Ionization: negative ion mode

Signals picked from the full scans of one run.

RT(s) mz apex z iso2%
161 643.132 7.1e0 - -
161 103.919 9.1e0 - -
161 133.048 8.1e0 - -
161 1445.500 7.2e0 - -
162 711.090 1.2e1 - -
162 152.902 1.1e1 - -
162 410.058 8.1e0 - -
162 116.930 2.2e1 - -
162 162.982 4.9e0 - -
163 218.099 4.3e1 - -
164 728.195 2.1e1 - -
165 483.010 2.0e1 - -
165 218.043 1.0e1 - -
165 1050.277 1.2e1 - -
165 964.291 5.1e0 - -
166 138.054 5.2e1 - -
166 103.915 9.2e0 - -
167 118.999 5.1e0 - -
167 183.010 1.9e1 - -
167 306.073 1.5e1 - -
168 514.211 2.7e1 - -
168 1100.359 5.1e0 - -
170 404.001 5.1e1 - -
170 178.978 5.8e0 - -
171 132.867 8.1e0 - -
171 436.037 4.8e1 - -
171 452.025 2.9e1 - -
171 503.946 8.9e0 - -
171 136.861 5.1e0 - -
172 152.896 1.4e1 - -
173 161.042 1.1e1 - -
173 360.103 8.1e0 - -
173 299.073 2.0e1 - -
174 102.951 1.7e1 - -
175 102.945 1.5e1 - -
175 601.090 8.1e0 - -
176 137.009 5.1e1 - -
176 600.073 3.1e1 - -
176 229.016 8.1e0 - -
177 569.187 3.8e1 - -
